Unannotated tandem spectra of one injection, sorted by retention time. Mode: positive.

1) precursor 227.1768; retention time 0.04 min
peak	m/z	intensidade
1	227.175	100.00
2	216.764	1.30
3	209.164	42.94
4	199.075	3.10
5	182.794	1.21
6	171.043	1.27
7	130.901	1.68
8	117.138	1.88
9	100.112	64.26
10	60.902	0.97

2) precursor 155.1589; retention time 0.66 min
peak	m/z	intensidade
1	155.159	100.00
2	137.095	0.80
3	137.060	0.94
4	131.974	3.16
5	121.098	78.12
6	113.963	1.86
7	109.101	0.79
8	109.064	1.39
9	93.066	1.50
10	92.060	27.98
11	91.054	17.96

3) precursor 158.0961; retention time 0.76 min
peak	m/z	intensidade
1	158.096	100.00
2	148.018	2.12
3	143.013	1.10
4	135.023	0.91
5	134.972	0.75
6	130.008	0.82
7	125.002	36.52
8	120.022	0.67
9	106.991	6.99
10	102.091	1.21
11	97.007	6.29
12	94.988	0.54

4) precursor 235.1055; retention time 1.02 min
peak	m/z	intensidade
1	235.106	100.00
2	217.158	3.31
3	217.121	2.38
4	217.086	1.42
5	207.053	4.48
6	199.148	1.03
7	189.163	1.74
8	189.127	1.19
9	179.106	1.83
10	175.149	1.07
11	175.111	2.03
12	175.075	1.26
13	161.096	1.11
14	159.117	1.61
15	151.038	44.95
16	147.118	1.22
17	135.080	1.08
18	133.101	1.22
19	131.974	1.54
20	113.963	1.16
21	111.053	15.69
22	107.085	1.23

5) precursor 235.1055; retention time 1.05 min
peak	m/z	intensidade
1	235.106	100.00
2	217.157	3.39
3	217.122	1.91
4	217.085	1.64
5	207.054	1.28
6	199.148	1.83
7	193.159	1.01
8	193.123	1.07
9	189.163	1.15
10	189.127	1.34
11	189.091	1.09
12	175.148	1.16
13	175.112	1.62
14	175.075	1.27
15	159.116	2.05
16	157.101	1.29
17	151.039	46.44
18	147.116	1.73
19	133.101	1.15
20	131.974	1.85
21	113.963	1.11
22	111.053	17.91

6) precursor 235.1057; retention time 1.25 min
peak	m/z	intensidade
1	235.106	100.00
2	231.886	0.97
3	217.159	3.40
4	217.121	1.40
5	217.085	1.62
6	199.148	1.80
7	193.086	1.05
8	189.163	1.42
9	189.091	1.18
10	179.106	1.36
11	175.148	1.64
12	175.112	1.73
13	175.075	1.38
14	159.117	2.02
15	151.039	46.34
16	147.117	1.29
17	131.974	0.94
18	119.084	1.10
19	113.963	0.98
20	111.053	16.49
21	95.085	1.17
22	81.070	0.92

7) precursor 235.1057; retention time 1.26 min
peak	m/z	intensidade
1	235.106	100.00
2	217.158	3.87
3	217.120	1.47
4	217.085	1.75
5	207.137	1.28
6	207.101	0.91
7	207.052	0.98
8	199.146	1.54
9	189.162	2.04
10	189.090	1.32
11	179.106	1.03
12	175.148	2.23
13	175.111	1.25
14	175.074	1.42
15	161.095	0.96
16	159.115	1.87
17	151.038	45.90
18	149.096	1.09
19	147.116	1.36
20	133.101	0.88
21	131.974	1.48
22	111.053	15.36

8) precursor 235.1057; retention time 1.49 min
peak	m/z	intensidade
1	235.106	100.00
2	217.158	4.17
3	217.123	1.56
4	217.087	1.32
5	207.138	1.01
6	207.103	1.03
7	199.148	1.77
8	193.123	1.18
9	189.164	1.89
10	189.127	0.75
11	189.091	1.32
12	175.148	1.35
13	175.112	1.71
14	175.076	1.63
15	159.117	2.02
16	157.101	1.08
17	151.039	47.88
18	147.117	1.15
19	144.108	0.77
20	137.059	1.03
21	131.974	1.57
22	111.053	16.25

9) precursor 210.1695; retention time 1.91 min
peak	m/z	intensidade
1	210.167	100.00
2	205.054	20.40
3	192.100	24.73
4	192.065	13.14
5	187.042	10.41
6	186.965	14.42
7	183.889	6.91
8	182.117	10.26
9	164.106	10.76
10	164.070	9.15
11	163.158	6.98
12	160.889	8.82
13	154.816	6.36
14	150.090	8.80
15	144.960	6.08
16	142.815	5.57
17	142.151	6.09
18	117.941	5.99
19	97.084	9.49
20	93.996	5.86
21	79.074	5.12
22	65.026	5.02

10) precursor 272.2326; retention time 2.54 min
peak	m/z	intensidade
1	272.237	3.36
2	255.170	100.00
3	249.144	3.38
4	246.138	2.76
5	240.121	4.23
6	227.173	8.90
7	188.958	2.69
8	173.173	2.87
9	159.107	2.96
10	157.824	2.59
11	152.055	3.11
12	145.132	8.24
13	142.936	2.66
14	132.838	2.57
15	128.107	59.91
16	128.069	6.57
17	114.091	2.90
18	106.902	3.04
19	83.085	4.10
20	76.053	2.66
21	65.911	2.42

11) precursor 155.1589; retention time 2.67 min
peak	m/z	intensidade
1	155.159	100.00
2	130.010	1.09
3	121.098	77.88
4	93.066	1.50
5	92.060	30.83
6	91.054	16.96

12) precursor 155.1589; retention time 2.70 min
peak	m/z	intensidade
1	155.159	100.00
2	131.974	4.69
3	130.010	0.88
4	121.098	76.32
5	113.963	2.93
6	113.107	0.90
7	109.065	1.34
8	93.066	1.27
9	92.060	25.71
10	91.054	16.16

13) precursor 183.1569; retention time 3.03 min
peak	m/z	intensidade
1	183.158	5.84
2	177.956	1.49
3	165.146	100.00
4	165.091	4.10
5	159.969	1.46
6	155.974	2.18
7	155.106	1.34
8	149.096	1.21
9	137.096	1.58
10	131.974	1.45
11	123.080	2.47
12	123.044	1.18
13	105.034	1.06
14	99.045	1.14

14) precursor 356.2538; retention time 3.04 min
peak	m/z	intensidade
1	356.256	100.00
2	345.816	1.92
3	338.243	61.77
4	333.225	1.73
5	320.233	9.71
6	229.190	11.61
7	215.124	1.87
8	190.866	1.97
9	177.193	2.07
10	161.059	1.80
11	145.079	1.70
12	129.017	2.01
13	125.879	3.45
14	103.039	4.32
15	88.100	1.77
16	85.977	1.61

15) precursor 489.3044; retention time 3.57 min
peak	m/z	intensidade
1	489.304	100.00

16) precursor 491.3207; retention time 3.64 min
peak	m/z	intensidade
1	491.319	100.00
2	490.307	23.30

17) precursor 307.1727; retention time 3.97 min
peak	m/z	intensidade
1	307.173	78.42
2	275.147	1.33
3	186.139	7.13
4	185.136	100.00
5	153.110	1.46
6	105.033	1.37
7	85.084	1.31

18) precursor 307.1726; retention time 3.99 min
peak	m/z	intensidade
1	307.173	80.03
2	275.147	1.32
3	186.140	7.61
4	185.136	100.00
5	153.110	1.45
6	105.033	1.41
7	85.084	1.46

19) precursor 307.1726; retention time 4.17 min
peak	m/z	intensidade
1	307.173	82.57
2	275.147	1.33
3	186.140	6.77
4	185.136	100.00
5	153.110	1.44
6	105.033	1.44
7	85.084	1.45

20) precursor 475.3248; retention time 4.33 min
peak	m/z	intensidade
1	475.324	100.00
2	474.312	12.15

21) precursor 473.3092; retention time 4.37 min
peak	m/z	intensidade
1	473.309	100.00

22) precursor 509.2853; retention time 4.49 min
peak	m/z	intensidade
1	509.285	100.00
2	475.314	1.75
3	474.312	55.22
4	473.309	97.22

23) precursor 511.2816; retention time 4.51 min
peak	m/z	intensidade
1	511.283	100.00
2	476.317	0.82
3	475.314	11.11
4	474.311	20.43
5	473.308	76.86

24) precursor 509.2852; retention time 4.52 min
peak	m/z	intensidade
1	509.285	92.33
2	475.315	2.96
3	474.312	68.12
4	473.308	100.00

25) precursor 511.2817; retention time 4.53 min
peak	m/z	intensidade
1	511.283	100.00
2	475.315	12.40
3	474.312	12.70
4	473.309	84.38

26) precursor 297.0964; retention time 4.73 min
peak	m/z	intensidade
1	280.191	2.37
2	279.155	1.18
3	211.059	100.00
4	169.047	1.65

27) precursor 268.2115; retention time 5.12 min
peak	m/z	intensidade
1	251.163	26.24
2	250.148	52.52
3	250.085	24.23
4	245.045	93.65
5	240.101	27.50
6	232.135	73.55
7	198.083	100.00
8	197.081	29.32
9	196.068	27.89
10	157.872	26.01
11	150.099	22.27
12	123.041	43.42

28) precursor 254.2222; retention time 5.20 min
peak	m/z	intensidade
1	236.166	96.19
2	236.136	71.07
3	231.031	74.72
4	218.127	45.77
5	196.776	40.08
6	194.125	40.98
7	182.053	100.00
8	181.049	41.17
9	156.869	43.60
10	137.010	61.34
11	91.029	35.67
12	88.862	36.67

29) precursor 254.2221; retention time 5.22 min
peak	m/z	intensidade
1	236.165	68.46
2	236.137	49.31
3	209.165	55.54
4	208.140	27.55
5	182.053	100.00
6	182.014	44.09
7	181.049	40.91
8	129.937	27.75
9	121.124	23.92
10	119.025	42.46
11	114.976	28.10
12	108.039	23.39
13	103.140	26.00
14	94.104	30.30
15	89.120	31.03
16	62.032	25.41
17	50.909	24.02

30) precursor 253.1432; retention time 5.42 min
peak	m/z	intensidade
1	253.140	100.00
2	235.168	6.87
3	235.132	41.43
4	225.090	10.02
5	217.121	22.31
6	209.117	5.60
7	207.137	23.19
8	195.101	7.15
9	193.122	23.77
10	189.128	11.45
11	175.111	20.91
12	175.075	6.87
13	175.002	5.60
14	165.090	5.45
15	147.117	7.15
16	137.096	15.34
17	135.117	13.75
18	135.080	6.09
19	133.100	8.96
20	123.080	5.46
21	119.085	6.12
22	101.023	6.87

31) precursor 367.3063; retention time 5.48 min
peak	m/z	intensidade
1	349.201	96.44
2	349.163	100.00
3	349.066	68.90
4	335.147	78.16
5	321.167	39.06
6	309.169	37.18
7	307.191	33.59
8	251.089	38.77
9	219.140	37.65
10	219.031	65.34
11	211.145	64.53
12	209.080	51.52
13	201.127	55.27
14	197.079	39.98
15	178.186	36.11
16	167.032	42.07
17	152.844	32.00
18	151.038	35.64
19	64.005	32.62
20	60.053	38.08

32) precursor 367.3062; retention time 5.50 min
peak	m/z	intensidade
1	349.199	70.08
2	349.158	100.00
3	344.099	28.28
4	335.144	36.13
5	335.106	29.89
6	307.184	27.85
7	307.151	69.04
8	279.298	29.62
9	279.158	48.47
10	278.127	26.36
11	258.122	28.99
12	237.109	46.86
13	225.110	28.30
14	221.114	28.03
15	219.029	72.86
16	209.079	49.68
17	207.099	30.19
18	203.214	28.85
19	195.061	26.89
20	158.965	29.12
21	123.081	46.97
22	79.990	31.79

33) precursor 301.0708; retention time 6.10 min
peak	m/z	intensidade
1	301.074	7.54
2	296.066	6.71
3	287.055	4.73
4	283.169	1.26
5	282.050	14.49
6	278.055	100.00
7	276.040	1.09
8	264.040	46.26
9	260.044	3.77
10	258.029	3.04
11	246.030	1.49
12	190.004	1.19
13	175.096	3.44
14	157.086	1.71
15	111.080	1.41
16	83.085	1.01
17	71.049	1.33

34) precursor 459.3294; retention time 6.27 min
peak	m/z	intensidade
1	459.327	100.00
2	452.420	4.33
3	432.370	3.66
4	371.037	3.64
5	304.945	4.13
6	276.208	4.17
7	242.804	3.60
8	204.022	3.82
9	195.219	3.74
10	195.192	3.77
11	176.069	3.50
12	153.053	3.56
13	149.919	3.73
14	135.914	3.62
15	134.897	3.76
16	133.085	6.39
17	94.132	3.61
18	89.059	7.03
19	84.949	3.89
20	81.875	3.80
21	65.071	4.04
22	56.979	3.59

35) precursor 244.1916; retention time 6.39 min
peak	m/z	intensidade
1	241.996	9.69
2	230.035	26.42
3	227.145	7.65
4	226.252	16.32
5	226.179	10.30
6	226.143	7.48
7	212.023	6.38
8	208.013	17.29
9	190.002	29.88
10	187.987	21.63
11	182.181	6.14
12	175.987	14.34
13	173.972	29.05
14	171.993	11.40
15	169.977	18.99
16	168.034	100.00
17	165.967	8.07
18	155.962	35.11
19	153.966	10.97
20	147.956	8.67
21	117.982	11.93
22	111.956	15.17

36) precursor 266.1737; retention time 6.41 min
peak	m/z	intensidade
1	249.814	4.21
2	248.200	4.58
3	248.167	9.18
4	248.138	9.25
5	238.123	3.71
6	237.825	3.69
7	233.812	3.92
8	222.066	7.35
9	198.050	3.78
10	196.068	7.23
11	195.091	100.00
12	195.065	6.91
13	163.070	4.12
14	149.995	4.53
15	127.124	6.81
16	119.060	82.02
17	101.078	4.66

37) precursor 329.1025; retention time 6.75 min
peak	m/z	intensidade
1	329.103	12.71
2	324.097	72.02
3	311.093	2.19
4	306.086	100.00
5	288.077	14.17
6	287.078	1.35
7	270.065	1.68
8	258.066	1.57
9	242.070	1.47
10	240.055	1.21
11	232.050	4.06
12	214.039	1.19

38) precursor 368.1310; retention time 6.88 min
peak	m/z	intensidade
1	298.844	4.86
2	165.051	5.79
3	151.037	5.24
4	123.041	100.00
5	118.872	4.47
6	90.952	4.63
7	89.908	4.45
8	76.931	5.35
9	73.890	4.83
10	56.989	4.16
11	56.046	4.19
12	53.916	4.84

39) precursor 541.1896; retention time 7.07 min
peak	m/z	intensidade
1	541.189	100.00
2	509.163	10.75
3	335.121	16.48
4	317.110	6.38
5	247.068	3.41
6	203.079	0.96

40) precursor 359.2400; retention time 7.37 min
peak	m/z	intensidade
1	359.241	100.00
2	341.173	2.18
3	336.002	1.36
4	323.202	0.84
5	317.937	0.73
6	306.963	0.81
7	300.261	0.87
8	265.096	0.74
9	246.131	0.74
10	187.147	0.98
11	182.842	0.73
12	165.920	0.76
13	153.835	0.76
14	125.096	0.77
15	118.898	0.79
16	90.039	0.87
17	61.035	0.69

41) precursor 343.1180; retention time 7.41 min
peak	m/z	intensidade
1	343.119	12.70
2	341.127	1.26
3	338.113	100.00
4	325.107	4.70
5	320.102	97.36
6	302.092	27.08
7	284.081	4.67
8	274.097	1.23
9	272.081	4.76
10	256.086	1.76
11	254.071	1.87
12	246.067	9.89
13	245.068	3.10
14	240.232	2.02
15	228.059	1.57
16	214.039	1.04
17	200.027	1.09
18	190.003	1.35

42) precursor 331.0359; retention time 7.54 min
peak	m/z	intensidade
1	331.037	100.00
2	313.133	80.90
3	313.024	31.10
4	299.059	1.93
5	273.146	2.86
6	271.169	3.41
7	271.096	2.01
8	253.096	11.39
9	249.113	6.90
10	232.109	1.98
11	231.100	9.34
12	228.101	5.60
13	226.204	1.90
14	197.072	1.86
15	195.064	70.71
16	177.092	1.89
17	177.054	8.23
18	159.064	2.17
19	123.015	2.96
20	119.048	2.99
21	105.033	24.13
22	100.112	2.08

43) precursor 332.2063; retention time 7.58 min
peak	m/z	intensidade
1	327.043	52.07
2	314.172	58.25
3	314.135	100.00
4	273.123	49.34
5	261.835	47.44
6	214.123	77.51
7	185.030	51.35
8	182.004	46.22
9	176.939	76.33
10	167.009	50.95
11	113.059	89.02
12	79.048	44.81
13	69.079	40.96

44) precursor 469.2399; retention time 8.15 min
peak	m/z	intensidade
1	469.234	100.00
2	451.327	12.49
3	451.212	3.19
4	357.783	2.67
5	337.247	2.91
6	337.214	5.22
7	317.184	3.21
8	291.730	2.86
9	281.135	2.83
10	273.065	2.98
11	226.144	7.09
12	225.113	3.68
13	210.150	7.92
14	204.981	2.73
15	199.937	3.22
16	189.091	3.23
17	154.098	2.85
18	149.096	3.27
19	134.859	2.79
20	119.888	2.62
21	119.023	2.79
22	54.928	3.02

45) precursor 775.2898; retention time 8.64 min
peak	m/z	intensidade
1	775.289	25.95
2	743.258	2.65
3	569.221	18.36
4	552.212	3.91
5	551.210	100.00
6	537.193	1.48
7	519.184	11.01
8	363.150	2.16
9	345.142	37.89
10	315.130	3.00
11	259.069	1.35
12	247.069	21.85
13	231.075	1.48
14	207.077	1.38
15	203.078	3.45

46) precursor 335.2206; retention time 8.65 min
peak	m/z	intensidade
1	335.218	100.00
2	317.249	1.28
3	317.211	3.06
4	299.201	1.42
5	241.024	1.24
6	240.021	1.30
7	221.153	2.64
8	211.096	1.29
9	193.085	14.62
10	183.101	57.47
11	175.075	1.71
12	169.085	1.78
13	165.091	19.93
14	151.112	1.55
15	151.075	1.75
16	147.081	2.40
17	137.096	4.41
18	135.117	1.25
19	123.117	1.42
20	123.080	4.35
21	121.101	1.91
22	109.101	1.33

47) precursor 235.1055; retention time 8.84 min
peak	m/z	intensidade
1	235.106	100.00
2	152.042	2.89
3	151.039	51.76
4	111.053	21.36

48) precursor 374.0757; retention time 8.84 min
peak	m/z	intensidade
1	372.167	36.45
2	361.801	8.41
3	356.261	14.10
4	356.177	29.51
5	354.159	100.00
6	352.142	46.56
7	338.165	37.39
8	331.164	7.28
9	328.044	14.55
10	254.129	7.56
11	248.045	17.31
12	246.208	9.21
13	198.044	8.00
14	192.031	7.33
15	152.030	8.05
16	146.059	7.87
17	133.830	7.88
18	114.030	8.03
19	86.036	7.06
20	81.070	8.10
21	65.982	6.14
22	50.033	6.39

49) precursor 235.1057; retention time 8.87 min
peak	m/z	intensidade
1	235.106	100.00
2	152.042	0.72
3	151.039	45.85
4	111.053	17.41

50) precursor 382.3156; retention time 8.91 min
peak	m/z	intensidade
1	364.100	60.02
2	286.324	47.84
3	248.202	51.39
4	244.175	49.26
5	212.021	48.69
6	207.043	47.50
7	199.059	45.88
8	197.837	48.61
9	159.013	53.38
10	147.112	47.39
11	124.959	45.63
12	109.974	48.30
13	103.075	100.00
14	93.070	55.82
15	62.008	43.50

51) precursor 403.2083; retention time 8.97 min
peak	m/z	intensidade
1	403.204	100.00
2	385.239	4.20
3	376.159	2.40
4	359.257	3.39
5	347.162	2.22
6	344.850	1.89
7	315.231	3.94
8	309.313	1.97
9	265.900	1.95
10	201.860	1.88
11	185.136	1.94
12	184.890	2.31
13	133.102	1.93
14	115.968	1.77
15	109.101	3.10
16	95.086	3.12
17	51.037	1.95

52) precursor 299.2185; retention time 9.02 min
peak	m/z	intensidade
1	299.219	100.00
2	287.997	0.68
3	281.190	1.04
4	281.154	0.68
5	271.111	0.55
6	257.154	0.56
7	253.193	0.95
8	253.157	0.65
9	239.142	0.61
10	123.116	0.73
11	121.101	0.51
12	109.100	0.60
13	95.085	0.71

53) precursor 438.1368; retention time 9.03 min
peak	m/z	intensidade
1	438.138	22.50
2	434.131	10.33
3	433.132	88.57
4	432.132	1.70
5	416.123	6.88
6	415.121	100.00
7	411.117	1.80
8	410.116	30.15
9	397.109	9.62
10	392.105	6.99
11	374.094	1.88
12	354.069	1.72
13	336.162	2.92
14	335.170	6.12
15	334.168	1.69
16	275.120	2.91
17	274.113	2.44
18	248.103	1.83
19	247.090	1.81
20	208.987	1.24

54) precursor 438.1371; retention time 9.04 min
peak	m/z	intensidade
1	438.138	21.47
2	434.131	3.96
3	433.133	90.38
4	432.133	1.41
5	416.123	2.25
6	415.122	100.00
7	410.117	36.87
8	397.110	10.20
9	392.105	7.45
10	374.094	1.60
11	354.070	2.29
12	336.160	1.22
13	335.170	5.11
14	327.046	1.94
15	275.121	3.58
16	274.113	2.87
17	248.103	1.10
18	247.091	1.77
19	234.087	1.48
20	233.076	2.01
21	208.988	1.15

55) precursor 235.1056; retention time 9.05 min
peak	m/z	intensidade
1	235.106	100.00
2	217.195	1.62
3	217.159	1.54
4	199.148	0.52
5	189.164	0.71
6	175.149	0.73
7	175.111	0.57
8	159.117	1.16
9	151.039	45.19
10	147.116	0.77
11	133.101	0.59
12	111.053	16.28

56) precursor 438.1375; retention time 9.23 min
peak	m/z	intensidade
1	438.139	6.68
2	434.147	1.72
3	433.133	23.47
4	415.122	25.34
5	410.116	100.00
6	397.110	2.27
7	392.105	17.24
8	382.084	3.59
9	372.079	2.17
10	368.069	2.94
11	356.081	2.78
12	354.071	5.74
13	344.048	3.65
14	302.001	1.70
15	299.013	4.75
16	298.008	5.19
17	275.120	8.15
18	219.058	6.43
19	218.059	2.26
20	205.040	5.56
21	175.096	2.11
22	87.044	6.84

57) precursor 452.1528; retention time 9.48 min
peak	m/z	intensidade
1	452.153	23.85
2	447.147	98.05
3	446.147	2.22
4	429.136	100.00
5	424.131	74.71
6	411.124	11.74
7	406.121	13.95
8	396.101	2.68
9	388.108	2.90
10	382.083	2.04
11	368.084	9.89
12	355.078	2.11
13	349.185	4.57
14	327.044	2.76
15	313.029	4.02
16	312.024	3.94
17	289.135	15.11
18	288.129	3.40
19	261.107	2.44
20	247.090	3.49
21	233.073	5.40
22	219.056	4.14

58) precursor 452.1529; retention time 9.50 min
peak	m/z	intensidade
1	452.153	20.91
2	448.147	24.22
3	447.148	62.60
4	446.149	2.31
5	430.138	21.68
6	429.137	100.00
7	425.134	7.21
8	424.132	40.14
9	412.125	2.52
10	411.125	9.33
11	407.125	1.76
12	406.121	9.48
13	368.085	2.75
14	350.178	4.79
15	349.186	3.67
16	341.061	2.90
17	289.136	5.33
18	288.128	3.06
19	262.100	2.25
20	261.109	2.44
21	249.094	3.74
22	247.089	3.77

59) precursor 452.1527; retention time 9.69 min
peak	m/z	intensidade
1	452.157	7.85
2	447.148	35.11
3	442.143	3.11
4	429.136	31.98
5	424.131	100.00
6	411.127	3.48
7	406.121	14.37
8	396.097	4.72
9	386.095	2.01
10	368.085	7.74
11	358.061	3.95
12	355.238	1.95
13	313.029	5.76
14	312.020	4.30
15	289.137	7.99
16	233.074	5.36
17	219.057	9.36
18	210.148	2.09
19	172.132	3.23
20	167.043	1.93
21	154.121	4.24
22	109.100	2.97

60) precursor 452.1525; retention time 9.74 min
peak	m/z	intensidade
1	452.155	2.15
2	448.165	1.65
3	447.148	11.59
4	429.136	13.20
5	424.131	100.00
6	423.134	1.52
7	406.120	23.39
8	396.100	3.50
9	388.108	2.78
10	386.095	2.88
11	382.084	6.60
12	370.097	3.15
13	368.086	6.84
14	358.063	7.01
15	344.047	2.16
16	340.055	1.97
17	299.014	4.69
18	298.008	5.19
19	289.135	7.11
20	286.009	1.47
21	219.057	5.53
22	205.041	5.66

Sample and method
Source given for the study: environmental samples
Instrument: LTQ Orbitrap Elite
Material: sea spray aerosol on filter
Study: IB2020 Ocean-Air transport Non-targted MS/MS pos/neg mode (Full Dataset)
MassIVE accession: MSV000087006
